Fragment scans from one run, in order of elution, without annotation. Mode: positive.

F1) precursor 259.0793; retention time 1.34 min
110.0601	3
114.0548	3
128.0701	2
182.0826	2
199.1094	3
213.1269	2
215.1177	3
227.0534	2
241.1178	3
259.0789	100

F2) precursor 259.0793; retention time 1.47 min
98.0602	3
99.0267	3
109.0650	2
114.0553	2
185.0920	3
200.0921	2
215.1188	3
241.1279	5
242.1023	3
259.0790	100

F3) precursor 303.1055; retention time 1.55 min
83.0609	2
124.0757	2
167.0828	2
208.0972	3
209.0920	2
243.1357	2
271.1310	2
285.0880	2
285.1202	2
303.1047	100

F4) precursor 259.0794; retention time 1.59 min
82.0653	2
99.0264	5
125.0601	3
138.0553	3
157.0324	3
199.1085	2
215.1177	2
241.1329	3
241.1572	2
259.0793	100

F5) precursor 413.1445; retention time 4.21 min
243.1021	45
271.0969	50
289.1075	59
317.1032	49
335.1154	51
349.1306	55
363.1085	46
377.1208	47
395.1351	61
413.1385	100

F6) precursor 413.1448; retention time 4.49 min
201.0918	65
229.0867	70
243.1017	66
271.0967	73
289.1078	95
317.1030	88
335.1140	94
349.1290	66
377.1197	70
395.1320	100

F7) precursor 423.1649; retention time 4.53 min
281.1176	21
285.1136	21
299.1290	20
331.1219	20
345.1372	22
387.1452	24
391.1507	36
405.0706	20
405.1631	44
423.1700	100

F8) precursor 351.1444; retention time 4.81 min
199.1122	24
227.1071	26
245.1170	25
273.1136	25
287.1289	35
305.1403	29
315.1237	24
319.1275	33
333.1365	45
351.1480	100

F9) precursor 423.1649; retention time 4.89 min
285.1135	27
299.1284	33
327.1244	30
345.1373	33
359.1532	28
387.1413	27
391.1485	49
405.1183	28
405.1617	45
423.1698	100

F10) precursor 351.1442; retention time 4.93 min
227.1070	29
245.1162	28
259.1330	24
273.1137	28
287.1290	39
291.1273	25
305.1402	34
319.1265	31
333.1368	46
351.1476	100

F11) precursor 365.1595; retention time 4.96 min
227.1069	29
241.1227	27
259.0977	24
287.1293	31
301.1450	37
329.1395	29
333.1436	44
347.1136	24
347.1522	49
365.1646	100

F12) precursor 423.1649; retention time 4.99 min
257.1181	22
285.1140	23
299.1284	27
327.1242	27
345.1366	32
359.1528	21
373.1335	24
391.1473	33
405.1602	42
423.1685	100

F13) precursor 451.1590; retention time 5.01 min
269.1184	11
309.1128	11
327.1241	14
387.1449	13
401.1231	11
405.1555	11
415.1357	12
419.1389	17
433.1475	21
451.1643	100

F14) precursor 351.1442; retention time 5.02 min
213.0914	29
227.1073	33
245.1171	34
273.1137	34
287.1287	49
291.1268	30
305.1399	36
319.1273	35
333.1360	48
351.1473	100

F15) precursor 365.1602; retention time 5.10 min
199.1123	31
227.1070	35
241.1226	37
287.1294	41
301.1446	49
319.1564	38
329.1395	34
333.1431	36
347.1525	56
365.1650	100

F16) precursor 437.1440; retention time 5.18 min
281.1176	10
285.1136	10
295.1339	10
341.1400	13
359.1090	10
401.1642	9
405.1681	12
419.1336	10
419.1815	15
437.1384	100

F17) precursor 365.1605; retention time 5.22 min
199.1123	35
241.1229	36
259.1070	66
287.1292	45
301.1446	51
319.1557	39
329.1395	39
333.1434	59
347.1512	56
365.1628	100

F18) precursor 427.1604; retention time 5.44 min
201.0914	40
243.1019	39
285.1125	50
289.1082	51
303.1232	41
331.1187	52
349.1296	44
363.1452	39
409.1469	45
427.1561	100

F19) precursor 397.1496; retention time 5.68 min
189.0914	27
231.1015	30
245.1174	29
259.0961	31
273.1117	33
301.1065	27
319.1171	40
347.1115	27
379.1338	28
397.1462	100

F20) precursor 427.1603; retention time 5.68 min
201.0911	44
215.1067	43
243.1015	47
257.1184	44
271.0971	48
285.1123	43
303.1230	46
331.1182	63
349.1287	53
427.1633	100

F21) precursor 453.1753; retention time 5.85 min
269.1176	86
283.1334	69
297.1125	81
311.1281	70
315.1236	77
329.1392	75
357.1340	100
375.1448	95
403.1364	78
435.1624	83

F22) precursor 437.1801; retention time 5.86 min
253.1232	26
299.1283	27
313.1443	29
327.1236	22
341.1389	25
359.1504	26
387.1454	22
405.1624	25
419.1734	28
437.1865	100

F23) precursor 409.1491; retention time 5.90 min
229.1223	12
257.1175	14
271.1325	13
285.1122	12
285.1479	13
331.1174	15
345.1385	15
391.1370	13
391.1767	15
409.1465	100

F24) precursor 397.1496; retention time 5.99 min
213.0919	29
231.1023	34
259.0966	37
259.1328	29
273.1120	35
287.1273	29
301.1068	36
301.1434	36
319.1174	40
397.1473	100

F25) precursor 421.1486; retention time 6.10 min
241.1228	9
283.1332	10
297.1494	10
315.1591	9
325.1438	11
343.1547	13
357.1726	10
403.1292	9
403.1803	11
421.1475	100

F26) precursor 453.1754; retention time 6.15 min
269.1177	17
297.1127	19
311.1285	18
315.1235	22
329.1391	23
343.1179	18
357.1337	23
375.1430	23
421.1479	17
453.1817	100

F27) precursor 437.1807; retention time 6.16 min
253.1237	22
299.1284	29
313.1441	29
341.1393	27
359.1506	29
373.1671	21
387.1432	24
405.1610	22
419.1708	30
437.1855	100

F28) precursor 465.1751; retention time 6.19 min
241.1239	7
253.1237	8
267.1388	8
295.1333	7
323.1289	8
341.1386	8
387.1422	9
433.1530	10
447.1637	11
465.1799	100

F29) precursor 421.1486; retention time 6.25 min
255.1025	9
255.1378	9
297.1490	10
311.1281	9
325.1439	11
343.1552	12
357.1705	9
385.1649	9
403.1799	14
421.1472	100

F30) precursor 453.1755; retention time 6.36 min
283.1332	17
297.1125	17
311.1281	17
315.1230	18
329.1390	18
343.1179	17
357.1335	17
375.1446	21
435.1601	17
453.1805	100

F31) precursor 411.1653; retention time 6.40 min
227.1070	39
245.1176	37
273.1126	45
287.1283	49
315.1232	44
333.1339	49
361.1286	36
379.1390	36
393.1528	60
411.1698	100

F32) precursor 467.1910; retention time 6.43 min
283.1339	73
297.1490	68
311.1280	83
329.1389	85
343.1550	66
357.1335	81
371.1479	100
389.1608	94
417.1560	84
449.1862	73

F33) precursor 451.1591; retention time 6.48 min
241.1225	74
253.1229	94
267.1382	77
281.1177	76
295.1335	86
313.1441	91
355.1542	100
373.1671	90
419.1266	85
433.1931	84

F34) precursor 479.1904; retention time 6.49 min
159.0814	10
267.1379	11
295.1324	10
355.1545	12
369.1311	12
383.1462	11
401.1601	17
447.1728	16
461.1816	15
479.1954	100

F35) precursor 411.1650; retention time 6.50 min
227.1075	36
245.1174	31
255.1025	30
273.1125	37
287.1281	37
315.1229	38
315.1595	29
333.1339	43
361.1287	31
411.1686	100

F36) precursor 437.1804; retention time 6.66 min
281.1175	71
299.1283	81
313.1439	74
327.1223	63
341.1389	90
359.1494	100
373.1653	64
387.1404	67
405.1576	66
419.1673	84

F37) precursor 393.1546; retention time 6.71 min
227.1075	15
241.1229	18
255.1387	16
301.1431	14
315.1221	19
315.1589	22
329.1744	14
361.1263	16
375.1801	25
393.1518	100

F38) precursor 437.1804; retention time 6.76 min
239.1078	65
253.1230	70
271.1330	67
299.1282	100
313.1441	75
341.1386	78
359.1496	97
387.1411	62
405.1568	74
419.1682	83

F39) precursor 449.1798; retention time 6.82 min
265.1234	8
311.1284	8
325.1439	9
353.1400	9
353.1732	8
371.1468	10
389.1589	8
417.1586	11
431.1644	12
449.1857	100

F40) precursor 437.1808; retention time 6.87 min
239.1073	70
253.1229	75
271.1333	73
299.1282	97
313.1440	75
341.1387	93
359.1499	100
387.1416	79
405.1550	75
419.1646	76

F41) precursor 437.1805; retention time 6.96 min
253.1233	15
281.1175	15
299.1286	19
313.1441	16
341.1384	16
359.1491	18
387.1409	14
405.1550	17
419.1646	16
437.1866	100

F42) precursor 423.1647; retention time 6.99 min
215.1074	11
271.1322	11
285.1117	16
313.1431	11
327.1584	13
345.1319	16
345.1698	14
373.1685	10
391.1340	12
423.1619	100

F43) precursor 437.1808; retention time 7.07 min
239.1076	14
253.1239	14
281.1176	15
285.1128	13
299.1287	13
313.1438	14
327.1230	12
359.1493	16
405.1562	13
437.1851	100

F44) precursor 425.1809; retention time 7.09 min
227.1078	62
241.1227	74
269.1180	70
287.1283	84
301.1440	65
315.1229	69
329.1389	72
347.1495	100
375.1448	73
393.1553	66

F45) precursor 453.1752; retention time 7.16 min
227.1072	13
283.1322	15
287.1274	13
297.1115	14
297.1480	18
301.1429	13
343.1538	14
357.1693	15
375.1396	13
453.1731	100

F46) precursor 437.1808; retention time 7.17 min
239.1078	13
271.1334	12
281.1183	13
299.1284	16
313.1443	13
327.1234	15
341.1385	12
359.1495	16
419.1615	13
437.1857	100

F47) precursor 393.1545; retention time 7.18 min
227.1074	15
241.1229	14
255.1385	15
269.1541	13
287.1286	13
297.1492	16
315.1598	22
361.1664	13
375.1815	18
393.1526	100

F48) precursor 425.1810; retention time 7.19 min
241.1230	64
255.1021	62
269.1178	70
287.1281	100
301.1442	79
315.1229	67
329.1387	59
333.1342	58
347.1496	65
407.1657	63

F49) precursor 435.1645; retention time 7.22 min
283.1337	71
297.1494	75
311.1649	68
339.1600	72
357.1325	68
357.1714	100
385.1664	66
399.1809	66
403.1311	68
417.1955	84

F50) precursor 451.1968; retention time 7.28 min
225.1285	19
295.1335	21
313.1442	19
327.1601	19
355.1546	18
373.1652	23
401.1585	21
419.1793	18
433.1845	19
451.2001	100

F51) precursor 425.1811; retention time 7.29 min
227.1073	81
241.1240	69
245.1175	77
255.1021	79
269.1179	70
273.1125	70
287.1286	100
315.1235	80
329.1390	99
347.1498	85

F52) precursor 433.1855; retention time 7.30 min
267.1389	6
295.1328	5
309.1489	7
313.1436	7
327.1601	7
355.1551	8
369.1669	6
401.1596	7
415.1689	12
433.1917	100

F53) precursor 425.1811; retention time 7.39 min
227.1078	81
241.1237	79
245.1179	69
273.1129	69
287.1286	100
301.1441	66
315.1235	82
329.1385	74
333.1338	73
347.1496	77

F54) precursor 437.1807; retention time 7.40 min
239.1078	12
253.1230	12
285.1132	12
299.1284	16
327.1227	13
341.1387	11
345.1335	12
359.1491	15
405.1535	16
437.1846	100

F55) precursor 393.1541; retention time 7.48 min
241.1228	13
255.1378	14
269.1179	11
269.1540	13
297.1491	15
301.1441	14
315.1595	18
343.1549	13
375.1808	15
393.1525	100

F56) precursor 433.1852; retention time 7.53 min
295.1337	7
309.1484	6
313.1439	6
327.1589	8
341.1391	6
355.1540	9
373.1649	6
401.1604	6
415.1699	10
433.1900	100

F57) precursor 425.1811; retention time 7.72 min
227.1075	34
269.1176	30
273.1126	30
287.1284	35
301.1438	30
315.1236	33
329.1755	32
333.1343	29
347.1492	38
425.1852	100

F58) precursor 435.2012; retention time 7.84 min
279.1387	18
297.1490	23
325.1441	21
339.1594	22
343.1544	22
357.1703	34
385.1647	23
403.1814	20
417.1915	26
435.2064	100

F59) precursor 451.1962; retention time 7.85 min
253.1229	69
267.1389	69
295.1334	63
299.1282	62
313.1438	100
341.1389	85
373.1628	76
391.1768	63
419.1688	82
433.1792	79

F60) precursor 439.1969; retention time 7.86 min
241.1230	62
269.1181	53
283.1333	64
287.1287	51
301.1440	77
329.1389	53
343.1544	52
347.1494	49
361.1653	51
439.2014	100

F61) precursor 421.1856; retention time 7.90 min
255.1385	12
269.1178	11
283.1335	16
297.1487	12
311.1281	13
325.1440	11
343.1544	17
389.1586	14
403.1708	15
421.1902	100

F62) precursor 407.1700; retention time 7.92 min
241.1222	12
269.1172	13
287.1284	13
297.1487	12
315.1592	12
329.1384	16
329.1749	13
375.1414	13
389.2016	12
407.1679	100

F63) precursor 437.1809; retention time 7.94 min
229.1227	12
257.1177	11
281.1521	13
299.1267	14
299.1629	11
327.1581	12
359.1518	11
359.1874	15
405.1488	14
437.1762	100

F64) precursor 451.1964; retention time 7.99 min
119.0860	72
253.1240	65
267.1383	91
281.1176	65
295.1337	65
313.1443	76
327.1602	100
341.1393	79
373.1666	70
419.1680	94

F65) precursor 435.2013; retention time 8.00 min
269.1209	17
269.1531	20
279.1381	18
297.1486	19
325.1437	20
339.1594	20
343.1541	18
357.1704	28
403.1794	25
435.2053	100

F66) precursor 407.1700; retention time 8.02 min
241.1230	13
269.1172	12
301.1438	12
311.1642	12
315.1219	12
329.1378	15
329.1747	16
375.1400	12
389.2007	14
407.1674	100

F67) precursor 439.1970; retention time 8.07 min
107.0858	46
241.1218	56
269.1179	55
290.1541	71
301.1444	47
329.1393	66
336.1596	68
361.1655	60
389.1580	56
439.2021	100

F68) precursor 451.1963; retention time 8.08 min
133.1014	83
253.1238	93
267.1381	87
271.1336	76
295.1329	82
341.1393	97
373.1612	84
401.1535	79
419.1728	100
433.1807	92

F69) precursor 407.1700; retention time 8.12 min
269.1183	12
283.1690	12
297.1486	11
311.1635	10
315.1590	12
329.1382	12
329.1749	12
375.1417	11
389.2010	12
407.1676	100

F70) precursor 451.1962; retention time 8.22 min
109.0650	10
173.0963	13
211.1130	10
215.1061	10
253.1227	12
295.1336	12
299.1286	11
313.1440	12
401.1521	10
451.2026	100

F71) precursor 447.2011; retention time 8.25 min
107.0856	73
119.0857	61
171.1171	58
173.0963	52
309.1483	88
323.1648	62
355.1539	65
369.1696	56
415.1776	78
429.1831	100

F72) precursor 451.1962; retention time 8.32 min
107.0859	10
157.1017	10
239.1082	10
253.1234	10
271.1336	10
313.1438	11
327.1593	11
341.1384	10
419.1695	11
451.2006	100

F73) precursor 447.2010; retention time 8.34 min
109.0649	57
121.1014	64
123.0806	65
133.0651	92
212.2008	69
281.1542	63
309.1489	59
369.1688	87
415.1762	100
429.1831	89

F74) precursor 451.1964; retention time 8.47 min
257.1166	10
281.1172	10
295.1334	9
313.1441	9
327.1607	9
331.1273	16
341.1415	12
341.1705	11
419.1677	16
451.2012	100

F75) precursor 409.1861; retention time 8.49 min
229.1228	34
243.1385	32
257.1188	33
271.1335	49
289.1437	31
299.1284	46
317.1393	43
331.1543	45
377.1591	44
409.1902	100

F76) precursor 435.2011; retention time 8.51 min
223.1126	54
255.1370	61
297.1490	75
311.1644	59
325.1444	57
339.1594	64
357.1699	100
385.1624	57
403.1747	75
417.1857	60

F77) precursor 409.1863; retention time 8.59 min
211.1127	31
229.1231	28
243.1381	27
257.1173	28
271.1335	32
299.1282	40
317.1387	36
331.1545	37
377.1576	30
409.1899	100

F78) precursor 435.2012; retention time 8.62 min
119.0858	89
255.1387	78
269.1543	77
283.1335	91
297.1491	100
325.1440	89
343.1541	86
357.1712	82
403.1753	100
417.1867	96

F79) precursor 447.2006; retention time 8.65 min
119.0857	6
173.0963	6
239.1437	5
281.1541	7
309.1479	5
337.1438	5
369.1698	5
415.1733	10
429.1886	6
447.2066	100

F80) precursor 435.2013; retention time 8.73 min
119.0858	9
255.1398	9
279.1381	8
297.1494	10
315.1609	9
325.1433	11
343.1544	10
357.1693	13
403.1757	12
435.2070	100

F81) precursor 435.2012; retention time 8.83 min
237.1284	11
269.1543	9
297.1493	10
311.1640	9
325.1440	13
339.1592	9
357.1699	13
403.1759	13
417.1842	11
435.2070	100

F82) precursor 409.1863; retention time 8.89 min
215.1076	24
229.1226	34
257.1180	27
257.1530	24
271.1333	41
299.1285	37
317.1391	28
331.1544	29
377.1585	35
409.1906	100

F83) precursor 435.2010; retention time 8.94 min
95.0858	65
187.1120	62
211.1118	68
237.1276	72
255.1385	63
283.1332	67
297.1494	100
343.1540	96
357.1699	91
403.1717	78

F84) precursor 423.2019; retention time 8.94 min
225.1279	62
229.1223	65
243.1389	61
253.1231	59
271.1337	72
285.1489	69
313.1433	58
345.1702	100
373.1627	58
391.1776	78

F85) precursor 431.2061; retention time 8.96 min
107.0858	75
119.0857	100
133.1018	69
135.0806	62
147.0806	75
157.1017	71
159.1175	67
339.1603	68
353.1752	63
399.1809	74

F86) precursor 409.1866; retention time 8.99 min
229.1226	21
243.1390	21
257.1533	22
271.1335	26
271.1672	22
299.1280	25
317.1384	21
331.1540	24
377.1561	26
409.1892	100

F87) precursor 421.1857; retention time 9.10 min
269.1178	10
269.1542	10
283.1331	14
325.1803	13
329.1749	10
343.1927	10
371.1856	10
389.1554	11
403.2160	12
421.1826	100

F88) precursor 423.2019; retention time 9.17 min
229.1225	32
243.1390	34
253.1231	31
271.1332	33
285.1500	36
313.1441	39
345.1697	37
391.1757	31
405.1876	28
423.2076	100

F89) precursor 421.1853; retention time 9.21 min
159.0808	10
241.1232	13
255.1380	11
283.1653	11
311.1631	11
343.1894	16
361.1627	10
389.1572	16
403.2145	12
421.1805	100

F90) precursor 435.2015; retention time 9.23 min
95.0857	10
145.1016	10
171.1174	10
283.1334	12
297.1494	11
325.1433	12
343.1541	11
357.1709	11
403.1708	12
435.2054	100

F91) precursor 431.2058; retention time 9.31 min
119.0858	8
133.0648	12
133.1015	9
145.1015	8
171.1169	7
215.1071	8
353.1756	9
399.1802	8
413.1960	8
431.2120	100

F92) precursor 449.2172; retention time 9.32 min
95.0857	65
107.0857	73
121.1016	66
255.1386	66
279.1384	66
297.1486	71
339.1595	79
371.1848	100
417.1919	93
431.2058	72

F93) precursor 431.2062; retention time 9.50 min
95.0857	8
119.0857	7
133.0649	15
133.1014	7
171.1173	8
187.1120	8
325.1803	7
353.1754	8
399.1777	11
431.2102	100

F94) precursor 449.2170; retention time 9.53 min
107.0857	80
119.0855	79
121.1015	74
161.0966	73
183.1176	67
339.1596	80
357.1710	67
399.1791	73
417.1930	100
431.2083	68

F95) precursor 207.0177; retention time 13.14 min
115.9643	100
116.9720	8
133.9749	43
156.9910	9
165.1137	2
165.9912	8
184.0019	16

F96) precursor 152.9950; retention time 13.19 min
88.0045	18
88.9525	17
89.0021	100
98.0074	52
100.0145	33
111.9685	78
112.0180	40
117.9596	28
129.9791	40
135.9703	19

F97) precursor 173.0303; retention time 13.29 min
90.9034	4
97.0078	3
99.0034	11
122.0194	60
132.0037	16
148.9773	4
149.9406	11
149.9797	4
150.0144	100
173.0305	4

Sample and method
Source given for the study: environmental samples
Instrument: Q Exactive
Preparation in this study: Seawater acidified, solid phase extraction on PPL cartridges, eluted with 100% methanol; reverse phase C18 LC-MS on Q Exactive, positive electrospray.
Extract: solid phase extraction (PPL), methanol
Material: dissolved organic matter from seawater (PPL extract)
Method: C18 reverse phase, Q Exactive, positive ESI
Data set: Lab ETNP 2017 and 2018
MassIVE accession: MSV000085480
